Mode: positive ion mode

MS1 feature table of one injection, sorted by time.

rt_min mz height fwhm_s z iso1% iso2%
1.56 145.002 2.9e3 4 - - -
1.57 218.974 3.7e3 8 - - -
1.57 220.166 2.4e3 3 - - -
1.57 325.915 2.9e3 22 - - -
1.58 185.115 4.7e3 3 - - -
1.58 126.990 3.6e3 40 - - -
1.58 279.910 2.5e3 10 - - -
1.60 216.086 2.5e3 4 1 17 -
1.60 218.977 3.7e3 3 - - -
1.60 279.907 2.5e3 6 - - -
1.61 266.878 2.3e3 4 - - -
1.61 220.023 4.8e3 6 - - -
1.61 236.999 3.4e3 12 - - -
1.62 279.092 4.7e3 31 - - -
1.62 130.016 3.1e3 4 - - -
1.63 271.916 2.1e3 2 - - -
1.64 231.910 4.0e3 3 - - -
1.65 279.910 2.5e3 6 - - -
1.66 173.078 9.6e3 5 - - -
1.67 255.010 2.7e3 12 - - -
1.68 144.998 2.9e3 4 - - -
1.69 273.955 1.2e4 50 - - -
1.69 218.151 1.0e4 27 - - -
1.69 257.979 6.0e3 1 - - -
1.69 218.977 3.8e3 3 - - -
1.69 146.976 2.6e3 19 - - -
1.69 261.898 2.2e3 26 - - -
1.70 130.016 3.2e3 5 - - -
1.70 101.950 2.5e3 23 - - -
1.70 218.974 3.8e3 2 - - -
1.70 357.080 2.8e3 21 - - -
1.71 290.945 7.7e3 49 - - -
1.72 203.034 7.5e3 50 - - -
1.72 160.987 1.2e4 174 - - -
1.72 187.055 5.3e3 51 - - -
1.73 220.023 6.3e3 9 - - -
1.73 79.018 6.1e3 52 - - -
1.73 162.008 4.2e3 50 - - -
1.74 118.123 7.7e3 48 - - -
1.74 145.001 3.4e3 18 - - -
1.74 231.907 4.1e3 10 - - -
1.75 185.559 3.6e3 18 - - -
1.75 274.965 3.1e3 23 - - -
1.75 215.092 6.3e3 136 - - -
1.75 171.993 2.3e3 53 - - -
1.77 241.976 2.9e3 8 - - -
1.77 357.074 2.8e3 5 - - -
1.77 325.915 2.7e3 9 - - -
1.77 134.117 1.0e4 9 1 8 -
1.78 275.073 9.0e3 4 - - -
1.78 257.979 6.1e3 22 - - -
1.78 284.150 2.9e3 2 - - -
1.78 216.086 2.4e3 4 - - -
1.78 218.974 3.5e3 5 - - -
1.78 307.910 2.5e3 3 - - -
1.79 247.167 3.4e3 7 - - -
1.79 124.086 3.3e3 16 - - -
1.79 279.907 2.2e3 2 - - -
1.79 350.658 2.6e3 3 2 44 -
1.79 255.010 2.6e3 2 - - -
1.81 307.083 2.9e3 7 1 21 -
1.82 263.164 2.7e3 2 - - -
1.82 272.933 4.6e3 22 - - -
1.82 297.109 4.1e3 2 - - -
1.83 453.121 4.0e3 3 1 22 -
1.83 255.010 2.6e3 3 - - -
1.83 469.100 2.5e3 3 - - -
1.83 398.063 2.2e3 3 - - -
1.83 192.065 5.0e3 3 - - -
1.83 246.206 4.5e3 3 - - -
1.83 146.058 3.2e3 2 - - -
1.83 398.071 2.2e3 2 - - -
1.83 162.112 2.2e3 8 - - -
1.84 167.012 9.6e3 48 - - -
1.84 209.090 3.4e3 3 - - -
1.84 168.024 2.3e3 24 - - -
1.85 321.109 2.8e3 3 2 27 -
1.85 218.977 4.0e3 6 - - -
1.85 174.052 2.2e3 48 - - -
1.85 603.260 2.1e3 2 - - -
1.87 334.520 5.7e3 2 - - -
1.87 397.013 4.3e3 2 - - -
1.87 263.354 3.2e3 2 - - -
1.87 268.107 2.6e3 4 - - -
1.87 355.039 1.4e4 2 2 24 -
1.87 542.067 1.3e4 2 1 15 -
1.87 327.060 1.1e4 2 2 26 -
1.87 136.062 1.1e4 4 - - -
1.87 112.050 1.1e4 3 - - -
1.87 630.083 1.0e4 2 1 20 7
1.87 653.108 7.3e3 2 - - -
1.87 338.050 4.3e3 2 - - -
1.87 668.026 3.8e3 2 - - -
1.87 330.057 2.5e3 5 - - -
1.88 322.089 3.5e3 2 2 28 -
1.88 152.056 1.4e4 2 - - -
1.88 354.029 8.8e3 2 2 23 -
1.88 286.144 5.8e3 2 - - -
1.88 669.107 5.3e3 2 - - -
1.88 502.028 4.0e3 3 - - -
1.88 556.007 2.6e3 2 - - -
1.89 479.580 1.1e4 2 2 47 -
1.89 498.554 6.0e3 2 2 51 -
1.89 263.071 1.1e4 4 1 12 -
1.90 254.161 5.3e3 2 - - -
1.90 654.094 1.3e4 2 1 20 -
1.90 310.176 6.7e3 7 - - -
1.90 279.092 5.8e3 20 - - -
1.90 346.524 4.9e3 2 - - -
1.90 234.059 4.4e3 3 - - -
1.90 210.051 3.8e3 3 - - -
1.90 355.531 3.2e3 2 - - -
1.90 352.001 2.6e3 3 - - -
1.90 572.134 2.4e3 2 - - -
1.90 487.045 2.3e3 3 - - -
1.91 369.114 1.1e4 2 1 19 -
1.91 91.054 1.1e4 2 1 8 -
1.91 102.047 1.1e4 2 - - -
1.91 267.029 9.8e3 3 - - -
1.91 119.072 9.5e3 2 - - -
1.91 333.991 7.2e3 3 - - -
1.91 188.068 6.8e3 3 - - -
1.91 93.070 6.4e3 2 - - -
1.91 302.001 6.2e3 3 - - -
1.91 204.034 5.5e3 3 - - -
1.91 77.039 5.1e3 2 - - -
1.91 251.045 4.2e3 3 - - -
1.91 453.064 3.8e3 2 - - -
1.91 245.061 3.7e3 3 - - -
1.91 692.043 3.1e3 2 - - -
1.91 391.095 2.6e3 1 - - -
1.91 339.068 5.2e3 3 - - -
1.91 117.057 3.0e3 3 - - -
1.91 542.799 2.3e3 1 2 51 -
1.92 491.585 6.1e3 2 2 33 -
1.92 510.559 3.5e3 2 2 41 -
1.92 281.113 3.4e3 3 - - -
1.92 480.073 2.6e3 2 - - -
1.93 306.050 4.0e3 2 - - -
1.93 425.547 2.8e3 2 3 72 -
1.93 462.103 2.6e3 2 - - -
1.93 573.143 2.5e3 2 - - -
1.93 499.044 2.4e3 2 - - -
1.93 367.151 1.2e4 2 1 20 -
1.93 336.070 6.4e3 2 - - -
1.94 244.165 5.5e3 3 - - -
1.94 385.716 3.3e3 2 - - -
1.94 440.093 2.8e3 3 2 35 -
1.94 179.129 2.7e3 3 - - -
1.94 396.710 2.6e3 1 - - -
1.94 440.966 8.3e3 2 2 43 -
1.94 441.216 7.1e3 2 - - -
1.94 587.621 5.7e3 2 3 87 -
1.94 450.451 3.9e3 2 2 48 -
1.94 450.704 3.6e3 2 - - -
1.94 600.270 2.3e3 2 3 94 -
1.95 323.068 1.6e4 2 2 33 -
1.95 361.014 2.3e3 2 1 32 -
1.95 645.133 2.3e3 2 - - -
1.96 342.044 5.6e3 2 2 25 -
1.96 587.266 2.2e3 2 - - -
1.96 189.960 2.1e3 10 - - -
1.96 240.102 4.6e3 2 - - -
1.96 239.969 4.0e3 7 - - -
1.96 241.979 2.5e3 4 - - -
1.97 263.596 1.2e4 2 2 22 -
1.97 574.126 8.8e3 2 - - -
1.97 306.543 4.1e3 2 - - -
1.97 218.977 3.7e3 3 - - -
1.97 236.999 3.1e3 10 - - -
1.97 353.860 2.7e3 2 - - -
1.98 305.086 4.1e3 2 - - -
1.98 465.706 2.8e3 3 2 43 -
1.98 116.053 2.3e3 19 - - -
1.98 216.083 2.1e3 3 - - -
1.98 328.696 5.3e3 2 - - -
1.99 262.163 4.4e3 2 - - -
1.99 509.219 2.5e3 2 1 51 -
2.00 145.007 2.4e3 4 - - -
2.01 546.802 3.2e3 2 - - -
2.01 154.990 5.6e3 171 - - -
2.01 129.979 3.8e3 34 - - -
2.01 377.523 3.1e3 2 - - -
2.01 238.153 2.6e3 2 - - -
2.02 198.941 1.3e4 1 - - -
2.02 318.879 1.1e4 2 - - -
2.02 194.154 1.0e4 46 - - -
2.02 88.023 9.9e3 2 - - -
2.02 231.908 8.4e3 18 - - -
2.02 188.917 7.4e3 1 - - -
2.02 77.038 5.7e3 1 - - -
2.02 100.112 4.7e3 2 - - -
2.02 375.213 4.5e3 1 - - -
2.02 343.197 3.2e3 2 - - -
2.02 216.953 2.9e3 3 - - -
2.02 317.056 2.4e3 1 - - -
2.02 149.954 2.2e3 2 - - -
2.02 256.951 2.2e3 3 - - -
2.02 122.096 2.1e3 3 - - -
2.02 185.023 7.4e3 70 - - -
2.02 126.989 4.1e3 4 - - -
2.02 182.985 3.9e3 105 - - -
2.02 274.965 2.7e3 6 - - -
2.02 307.908 2.7e3 16 - - -
2.02 374.876 2.4e3 2 - - -
2.02 169.976 2.3e3 30 - - -
2.03 219.132 2.9e3 2 - - -
2.03 216.086 2.7e3 3 - - -
2.04 220.023 3.2e3 10 - - -
2.04 112.006 2.4e3 77 - - -
2.04 326.143 2.1e3 2 - - -
2.05 145.001 2.6e3 14 - - -
2.05 255.598 6.3e3 2 - - -
2.05 259.153 5.1e3 2 - - -
2.05 255.010 2.4e3 13 - - -
2.06 247.128 6.8e3 2 - - -
2.06 272.936 5.7e3 2 - - -
2.06 201.125 2.3e3 3 - - -
2.07 572.765 5.2e3 2 - - -
2.07 572.520 4.2e3 2 2 64 -
2.07 276.181 2.9e3 2 - - -
2.07 295.128 1.1e4 2 - - -
2.07 274.968 3.1e3 2 - - -
2.08 360.201 5.8e3 2 3 49 -
2.08 202.013 4.5e3 114 - - -
2.08 318.166 4.1e3 3 - - -
2.08 513.094 3.0e3 2 - - -
2.09 257.975 5.2e3 4 - - -
2.10 126.992 3.9e3 2 - - -
2.10 302.196 2.4e3 2 - - -
2.10 316.189 2.2e3 3 - - -
2.10 172.072 2.2e3 1 - - -
2.11 169.046 3.9e3 72 - - -
2.11 380.700 3.7e3 2 2 37 -
2.11 383.027 3.2e3 2 - - -
2.11 195.120 2.1e3 2 - - -
2.11 220.117 9.8e3 2 - - -
2.11 467.735 2.5e3 2 - - -
2.13 89.507 2.8e3 16 - - -
2.15 252.071 1.2e4 2 1 13 -
2.15 409.170 3.2e3 2 - - -
2.15 413.202 3.0e3 2 2 54 -
2.15 425.684 2.2e3 2 - - -
2.15 195.958 2.2e3 4 - - -
2.15 424.194 1.6e4 2 2 41 -
2.15 239.969 5.1e3 7 - - -
2.15 201.124 3.8e3 3 - - -
2.15 432.178 2.8e3 2 - - -
2.15 466.680 2.6e3 2 2 43 -
2.16 402.211 3.4e3 3 - - -
2.16 274.965 2.8e3 26 - - -
2.16 220.023 2.8e3 6 - - -
2.16 223.109 2.6e3 2 - - -
2.16 216.089 2.3e3 6 - - -
2.17 301.075 2.1e3 27 - - -
2.17 518.253 2.1e3 3 - - -
2.17 474.744 2.6e3 2 2 36 -
2.17 157.083 2.3e3 5 - - -
2.18 241.976 2.3e3 2 - - -
2.18 302.926 2.4e3 27 - - -
2.19 118.123 5.6e3 22 - - -
2.19 408.884 4.7e3 2 3 55 -
2.19 173.930 2.5e3 112 - - -
2.19 312.191 3.3e3 2 - - -
2.19 187.055 2.6e3 42 - - -
2.19 316.188 2.2e3 3 - - -
2.19 543.621 2.2e3 3 3 78 -
2.20 207.111 8.8e3 2 - - -
2.20 201.044 9.7e3 2 - - -
2.20 98.536 4.6e3 2 - - -
2.20 505.007 3.4e3 2 - - -
2.20 107.542 2.4e3 2 - - -
2.21 112.978 1.1e4 298 - - -
2.21 279.092 5.3e3 5 - - -
2.21 282.903 2.3e3 3 - - -
2.21 254.135 2.7e3 3 - - -
2.21 445.870 2.4e3 2 - - -
2.21 241.979 2.3e3 2 - - -
2.22 591.311 4.6e3 2 1 29 25
2.22 449.246 4.4e3 2 3 58 -
2.22 334.159 4.4e3 2 - - -
2.22 173.080 2.1e3 3 - - -
2.22 233.159 1.2e4 2 1 11 -
2.22 275.107 2.1e3 2 - - -
2.23 365.212 2.9e3 2 2 50 -
2.23 297.673 2.8e3 2 2 34 -
2.23 328.155 2.5e3 2 - - -
2.23 176.554 4.7e3 315 - - -
2.23 154.004 3.0e3 92 - - -
2.23 491.730 2.5e3 2 2 53 -
2.24 485.357 5.2e3 2 1 31 -
2.24 70.013 4.6e3 131 - - -
2.24 186.036 2.4e3 121 - - -
2.24 303.203 5.7e3 2 - - -
2.25 257.975 5.3e3 9 - - -
2.25 420.255 3.2e3 2 - - -
2.25 507.270 2.8e3 3 - - -
2.25 457.912 2.5e3 3 3 70 -
2.25 507.476 2.2e3 2 - - -
2.26 147.035 3.0e3 28 - - -
2.26 272.933 6.6e3 17 - - -
2.26 391.893 4.2e3 3 3 38 -
2.26 586.340 3.8e3 2 1 26 -
2.26 368.960 3.0e3 2 - - -
2.27 328.684 2.7e3 3 - - -
2.27 369.214 2.4e3 2 - - -
2.27 491.272 2.2e3 2 3 92 -
2.27 480.255 2.1e3 3 - - -
2.27 229.152 1.1e4 3 - - -
2.27 139.018 8.9e3 130 - - -
2.27 304.178 2.6e3 2 - - -
2.27 282.903 2.3e3 4 - - -
2.27 213.114 2.3e3 4 - - -
2.27 145.006 2.3e3 7 - - -
2.28 126.989 4.2e3 14 - - -
2.28 292.599 4.0e3 3 - - -
2.28 487.020 2.3e3 2 - - -
2.29 529.290 6.8e3 2 3 85 -
2.29 181.071 4.2e3 2 - - -
2.29 454.738 2.9e3 2 2 45 -
2.29 500.922 5.2e3 2 3 73 -
2.29 462.266 4.9e3 2 3 75 -
2.29 139.990 3.9e3 2 - - -
2.29 277.103 2.6e3 3 - - -
2.29 340.684 2.5e3 3 2 41 -
2.29 529.957 2.5e3 2 - - -
2.30 320.077 1.2e4 2 1 13 -
2.30 239.149 8.8e3 3 - - -
2.30 330.200 1.2e4 3 1 19 -
2.30 360.018 1.2e4 2 1 12 48
2.30 230.138 4.5e3 3 - - -
2.30 353.219 2.9e3 4 - - -
2.30 571.308 2.4e3 2 - - -
2.31 544.057 5.2e3 2 - - -
2.31 543.805 3.8e3 2 2 97 -
2.31 561.566 2.5e3 2 2 82 -
2.31 725.072 2.4e3 2 3 79 -
2.31 375.185 2.1e3 3 - - -
2.31 569.316 3.8e3 2 - - -
2.31 218.977 3.5e3 3 - - -
2.31 569.071 3.3e3 2 - - -
2.31 571.060 2.3e3 3 - - -
2.32 393.972 1.3e4 2 2 38 -
2.32 394.223 1.1e4 2 - - -
2.32 453.584 7.4e3 2 3 72 -
2.32 403.457 4.8e3 3 2 31 -
2.32 236.999 4.5e3 21 - - -
2.32 551.309 3.3e3 2 2 73 -
2.32 403.708 3.3e3 2 - - -
2.32 524.957 1.0e4 2 3 84 -
2.32 447.995 5.6e3 2 - - -
2.32 551.560 3.6e3 2 - - -
2.32 334.142 3.3e3 2 - - -
2.33 346.222 1.3e4 2 1 19 -
2.33 448.239 5.3e3 2 - - -
2.33 229.155 5.1e3 2 - - -
2.33 348.174 3.5e3 2 - - -
2.33 596.983 3.5e3 2 3 102 -
2.33 89.506 3.0e3 111 - - -
2.33 448.489 2.5e3 2 - - -
2.33 166.123 5.3e3 2 - - -
2.33 435.238 3.7e3 2 2 42 -
2.33 160.076 3.6e3 2 - - -
2.33 302.196 3.2e3 2 - - -
2.33 417.906 3.0e3 2 3 96 -
2.33 276.181 2.8e3 2 - - -
2.34 178.134 1.6e4 2 1 11 -
2.34 117.058 1.5e4 2 - - -
2.34 132.081 1.5e4 2 - - -
2.34 115.054 1.3e4 2 1 16 -
2.34 289.049 1.2e4 2 - - -
2.34 130.065 8.9e3 2 - - -
2.34 188.318 8.7e3 1 - - -
2.34 142.065 7.7e3 2 - - -
2.34 227.078 7.4e3 2 - - -
2.34 306.040 5.5e3 3 - - -
2.34 145.082 5.1e3 2 - - -
2.34 373.002 4.5e3 2 - - -
2.34 505.652 4.1e3 3 - - -
2.34 586.299 3.6e3 3 2 50 -
2.34 133.085 3.2e3 1 - - -
2.34 586.549 2.7e3 2 - - -
2.34 447.135 2.6e3 1 - - -
2.34 341.014 2.5e3 2 - - -
2.34 498.062 1.2e4 3 - - -
2.34 497.863 9.2e3 3 - - -
2.34 498.263 8.6e3 3 - - -
2.34 442.995 6.0e3 2 2 48 -
2.34 631.815 5.8e3 2 - - -
2.34 590.657 5.2e3 1 - - -
2.34 443.243 4.8e3 2 2 27 -
2.34 498.468 4.6e3 2 - - -
2.34 505.854 3.9e3 2 - - -
2.34 284.071 3.8e3 2 - - -
2.34 631.560 3.5e3 2 2 96 -
2.34 438.583 3.4e3 2 3 83 -
2.34 505.449 3.3e3 3 - - -
2.34 829.092 2.8e3 2 3 132 -
2.34 586.544 2.4e3 3 - - -
2.34 302.078 2.3e3 2 - - -
